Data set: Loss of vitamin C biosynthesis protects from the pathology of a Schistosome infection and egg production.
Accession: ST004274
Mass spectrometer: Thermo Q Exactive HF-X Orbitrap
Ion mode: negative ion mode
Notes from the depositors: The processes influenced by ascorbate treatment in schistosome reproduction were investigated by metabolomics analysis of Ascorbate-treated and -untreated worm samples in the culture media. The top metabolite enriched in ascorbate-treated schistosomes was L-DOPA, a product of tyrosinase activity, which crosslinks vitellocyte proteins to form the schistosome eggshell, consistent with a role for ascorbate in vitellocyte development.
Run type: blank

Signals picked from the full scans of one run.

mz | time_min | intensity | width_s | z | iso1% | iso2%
238.091 | 5.74 | 4.2e6 | 15 | - | - | -
513.146 | 5.74 | 3.2e6 | 15 | 1 | 18 | 16
89.025 | 5.76 | 2.5e7 | 5 | - | - | -
215.067 | 5.76 | 9.1e6 | 5 | 1 | 15 | -
148.044 | 5.76 | 6.9e6 | 5 | 1 | 11 | -
453.166 | 5.76 | 2.8e6 | 6 | 1 | 12 | -
116.072 | 5.78 | 1.9e7 | 6 | - | - | -
237.161 | 5.78 | 5.1e6 | 9 | 1 | 9 | 7
137.987 | 5.78 | 4.8e6 | 6 | - | - | -
189.041 | 5.78 | 2.6e6 | 5 | - | - | -
102.020 | 5.78 | 2.1e6 | 12 | - | - | -
185.057 | 5.80 | 3.2e6 | 9 | - | - | -
256.094 | 5.81 | 1.6e6 | 9 | 1 | 17 | -
94.981 | 5.83 | 2.8e7 | 11 | - | - | -
89.025 | 5.83 | 1.8e7 | 6 | - | - | -
228.000 | 5.83 | 8.2e6 | 18 | 1 | 6 | 34
130.087 | 5.83 | 7.7e6 | 15 | - | - | -
80.917 | 5.83 | 5.4e6 | 3 | - | - | -
150.889 | 5.83 | 2.9e6 | 7 | - | - | -
205.083 | 5.83 | 1.6e6 | 9 | - | - | -
242.078 | 5.83 | 1.6e6 | 8 | - | - | -
78.919 | 5.85 | 4.8e6 | 7 | - | - | -
135.030 | 5.85 | 3.5e6 | 8 | - | - | -
279.099 | 5.85 | 1.8e6 | 11 | 1 | 21 | 15
130.087 | 5.87 | 6.4e6 | 6 | - | - | -
259.130 | 5.87 | 4.6e6 | 14 | 1 | 11 | -
229.083 | 5.87 | 3.2e6 | 15 | 1 | 10 | -
150.890 | 5.89 | 4.1e6 | 7 | - | - | -
232.094 | 5.89 | 3.6e6 | 11 | 1 | 9 | -
295.050 | 5.91 | 1.1e7 | 22 | 1 | 8 | 32
384.972 | 5.91 | 6.2e6 | 43 | 1 | 7 | -
168.989 | 5.91 | 4.8e6 | 18 | - | - | -
151.026 | 5.93 | 8.8e6 | 17 | - | - | -
136.040 | 5.93 | 5.3e6 | 22 | - | - | -
245.114 | 5.93 | 3.5e6 | 16 | 1 | 12 | -
246.057 | 5.93 | 2.0e6 | 22 | 1 | 11 | -
171.066 | 5.93 | 1.7e6 | 14 | 1 | 9 | -
144.002 | 5.93 | 1.7e6 | 32 | - | - | -
89.024 | 5.95 | 1.4e7 | 5 | - | - | -
92.928 | 5.95 | 7.9e6 | 17 | - | - | -
135.030 | 5.95 | 6.3e6 | 7 | - | - | -
89.024 | 6.00 | 1.2e7 | 7 | - | - | -
96.970 | 6.00 | 9.9e6 | 18 | 1 | 1 | 33
208.935 | 6.00 | 2.3e6 | 16 | - | - | -
92.928 | 6.04 | 7.6e6 | 8 | - | - | -
108.902 | 6.04 | 2.2e6 | 22 | - | - | -
307.112 | 6.06 | 2.4e7 | 14 | 1 | 15 | 4
114.056 | 6.06 | 1.7e7 | 9 | - | - | -
229.135 | 6.06 | 7.5e6 | 14 | 1 | 13 | 1
94.925 | 6.08 | 5.3e6 | 19 | - | - | -
167.021 | 6.08 | 2.2e6 | 12 | 1 | 5 | -
116.072 | 6.10 | 2.3e7 | 9 | - | - | -
96.970 | 6.10 | 9.7e6 | 12 | - | - | -
114.056 | 6.14 | 3.5e7 | 8 | - | - | -
200.070 | 6.16 | 2.1e7 | 8 | 1 | 6 | 32
89.024 | 6.16 | 1.0e7 | 7 | - | - | -
237.091 | 6.17 | 4.0e7 | 7 | - | - | -
228.000 | 6.17 | 5.4e6 | 14 | - | - | -
135.971 | 6.17 | 3.3e6 | 43 | - | - | -
116.072 | 6.19 | 3.5e7 | 7 | - | - | -
128.035 | 6.19 | 1.8e7 | 10 | - | - | -
141.017 | 6.21 | 5.0e6 | 8 | - | - | -
155.002 | 6.21 | 4.4e6 | 5 | - | - | -
101.061 | 6.21 | 2.3e6 | 45 | - | - | -
89.024 | 6.23 | 8.8e6 | 12 | - | - | -
114.056 | 6.25 | 4.9e7 | 11 | 1 | 5 | -
116.072 | 6.25 | 3.9e7 | 9 | 1 | 5 | -
101.061 | 6.27 | 2.2e6 | 17 | - | - | -
180.067 | 6.29 | 4.1e6 | 11 | - | - | -
215.033 | 6.31 | 8.4e6 | 6 | - | - | -
172.830 | 6.34 | 2.6e6 | 17 | - | - | -
114.056 | 6.36 | 3.7e7 | 7 | - | - | -
170.833 | 6.36 | 4.9e6 | 14 | - | - | -
217.030 | 6.36 | 4.4e6 | 7 | - | - | -
168.836 | 6.36 | 3.0e6 | 15 | - | - | -
128.036 | 6.40 | 2.3e7 | 5 | 1 | 0 | -
497.172 | 6.40 | 1.0e7 | 16 | 1 | 17 | 8
237.091 | 6.42 | 1.4e8 | 16 | 1 | 9 | 4
475.190 | 6.42 | 2.9e6 | 11 | 1 | 18 | 8
128.035 | 6.44 | 2.4e7 | 16 | 1 | 0 | -
217.030 | 6.44 | 6.8e6 | 5 | - | - | -
513.146 | 6.44 | 2.4e6 | 16 | 1 | 19 | -
156.991 | 6.46 | 3.5e6 | 14 | - | - | -
89.024 | 6.48 | 7.2e6 | 10 | - | - | -
367.105 | 6.48 | 4.8e6 | 10 | 1 | 14 | 3
417.155 | 6.48 | 1.9e6 | 12 | 1 | 15 | -
180.067 | 6.50 | 5.6e6 | 12 | - | - | -
119.035 | 6.52 | 1.4e7 | 41 | - | - | -
172.830 | 6.55 | 1.5e7 | 7 | - | - | -
217.003 | 6.55 | 3.8e6 | 7 | 1 | 7 | -
215.033 | 6.57 | 3.0e7 | 23 | 1 | 6 | 31
156.991 | 6.59 | 5.0e6 | 14 | 1 | 4 | 8
176.826 | 6.59 | 1.9e6 | 26 | - | - | -
170.833 | 6.61 | 2.7e7 | 27 | 1 | 4 | -
141.017 | 6.61 | 2.1e7 | 43 | 1 | 4 | 1
168.836 | 6.61 | 1.8e7 | 27 | - | - | -
174.829 | 6.61 | 4.8e6 | 29 | - | - | -
201.026 | 6.61 | 3.6e6 | 17 | 1 | 5 | 13
89.024 | 6.63 | 7.8e6 | 17 | - | - | -
217.003 | 6.63 | 4.5e6 | 8 | 1 | 6 | -
